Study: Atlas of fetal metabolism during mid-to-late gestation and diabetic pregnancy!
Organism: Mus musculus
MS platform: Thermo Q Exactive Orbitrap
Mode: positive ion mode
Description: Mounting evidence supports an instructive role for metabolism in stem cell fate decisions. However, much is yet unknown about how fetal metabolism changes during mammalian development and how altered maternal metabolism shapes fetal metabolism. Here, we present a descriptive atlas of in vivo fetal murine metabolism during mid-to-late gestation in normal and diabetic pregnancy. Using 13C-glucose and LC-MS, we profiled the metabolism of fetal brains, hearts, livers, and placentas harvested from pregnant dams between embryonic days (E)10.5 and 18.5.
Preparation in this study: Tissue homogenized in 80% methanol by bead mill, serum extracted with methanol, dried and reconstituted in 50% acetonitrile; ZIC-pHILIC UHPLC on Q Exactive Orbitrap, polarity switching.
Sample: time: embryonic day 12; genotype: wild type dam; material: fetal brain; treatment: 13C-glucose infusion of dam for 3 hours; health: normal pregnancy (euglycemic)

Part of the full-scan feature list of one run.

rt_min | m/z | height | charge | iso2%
0.30 | 299.159 | 4.0e3 | - | -
0.36 | 212.010 | 4.1e4 | - | -
0.41 | 104.074 | 4.3e3 | - | -
0.47 | 155.070 | 5.0e3 | - | -
0.52 | 240.122 | 5.1e3 | - | -
0.52 | 262.164 | 4.5e3 | - | -
0.52 | 199.096 | 4.4e3 | - | -
0.52 | 240.135 | 4.0e3 | - | -
0.59 | 268.103 | 4.4e3 | - | -
0.64 | 362.022 | 4.5e3 | - | -
0.69 | 212.014 | 6.8e4 | 1 | -
0.69 | 212.061 | 6.2e4 | - | -
0.69 | 331.172 | 6.3e3 | - | -
0.69 | 134.081 | 5.2e3 | - | -
0.69 | 204.086 | 4.7e3 | - | -
0.69 | 141.066 | 4.2e3 | - | -
0.76 | 212.081 | 2.0e4 | - | -
0.76 | 146.117 | 5.1e3 | - | -
0.76 | 234.037 | 4.9e3 | - | -
0.76 | 290.033 | 4.2e3 | - | -
0.81 | 162.112 | 4.7e3 | - | -
0.81 | 106.972 | 4.5e3 | - | -
0.81 | 182.048 | 4.0e3 | - | -
0.86 | 213.184 | 5.6e3 | - | -
0.86 | 207.133 | 4.6e3 | - | -
0.86 | 167.147 | 4.3e3 | - | -
0.92 | 212.122 | 7.9e3 | - | -
0.92 | 280.153 | 5.7e3 | - | -
0.92 | 127.075 | 3.5e3 | - | -
0.97 | 212.127 | 6.0e4 | - | -
0.97 | 212.010 | 5.5e4 | - | -
0.97 | 212.058 | 3.5e4 | - | -
0.97 | 212.054 | 1.5e4 | - | -
0.97 | 262.123 | 6.1e3 | - | -
0.97 | 405.221 | 5.7e3 | - | -
0.97 | 117.139 | 5.3e3 | - | -
0.97 | 478.027 | 4.7e3 | - | -
0.97 | 230.117 | 4.7e3 | - | -
0.97 | 486.279 | 4.0e3 | - | -
1.03 | 154.990 | 1.7e4 | - | -
1.03 | 104.074 | 5.2e3 | - | -
1.03 | 117.091 | 3.8e3 | - | -
1.09 | 370.185 | 4.3e3 | - | -
1.09 | 239.236 | 4.1e3 | - | -
1.15 | 212.130 | 5.8e4 | - | -
1.15 | 382.039 | 5.0e3 | - | -
1.15 | 462.145 | 4.9e3 | - | -
1.20 | 212.063 | 4.7e4 | - | -
1.20 | 317.153 | 5.6e3 | - | -
1.20 | 645.124 | 4.7e3 | - | -
1.32 | 315.157 | 1.9e5 | - | -
1.47 | 89.618 | 2.0e5 | - | -
1.51 | 772.582 | 2.2e5 | - | -
1.51 | 81.617 | 1.9e5 | - | -
1.51 | 84.061 | 1.8e5 | - | -
1.51 | 87.511 | 1.8e5 | - | -
1.51 | 84.732 | 1.5e5 | - | -
1.56 | 271.226 | 2.2e5 | - | -
1.56 | 506.254 | 2.1e5 | - | -
1.56 | 149.023 | 1.6e5 | - | -
1.61 | 296.294 | 2.2e5 | - | -
1.61 | 336.310 | 2.1e5 | - | -
1.66 | 86.059 | 2.2e5 | - | -
1.66 | 118.065 | 2.0e5 | - | -
1.66 | 70.820 | 2.0e5 | - | -
1.66 | 279.231 | 1.9e5 | - | -
1.66 | 738.505 | 1.8e5 | - | -
1.66 | 426.357 | 1.8e5 | - | -
1.66 | 105.070 | 1.8e5 | - | -
1.71 | 299.441 | 2.1e5 | - | -
1.71 | 300.300 | 1.7e5 | - | -
1.76 | 430.202 | 2.1e5 | - | -
1.81 | 438.297 | 2.2e5 | - | -
1.81 | 210.185 | 2.2e5 | - | -
1.81 | 272.258 | 1.7e5 | - | -
1.85 | 200.164 | 2.2e5 | - | -
1.85 | 169.122 | 1.5e5 | - | -
1.85 | 210.148 | 1.4e5 | - | -
1.90 | 286.301 | 1.0e5 | - | -
1.90 | 166.143 | 8.8e4 | - | -
1.95 | 186.112 | 1.5e5 | - | -
2.00 | 185.128 | 1.8e5 | - | -
2.00 | 218.138 | 1.8e5 | - | -
2.00 | 139.111 | 1.4e5 | - | -
2.00 | 187.126 | 8.1e4 | - | -
2.05 | 124.087 | 1.9e5 | - | -
2.05 | 280.319 | 1.8e5 | - | -
2.05 | 585.531 | 1.7e5 | - | -
2.05 | 194.117 | 1.6e5 | - | -
2.05 | 125.071 | 9.9e4 | - | -
2.05 | 299.363 | 8.8e4 | - | -
2.05 | 275.105 | 5.4e4 | - | -
2.10 | 283.298 | 1.9e5 | - | -
2.10 | 260.185 | 1.8e5 | - | -
2.10 | 353.266 | 9.2e4 | - | -
2.10 | 206.138 | 6.3e4 | - | -
2.15 | 304.211 | 1.2e5 | - | -
2.15 | 162.112 | 6.9e4 | - | -
2.15 | 219.174 | 5.8e4 | - | -
2.15 | 144.102 | 5.3e4 | - | -
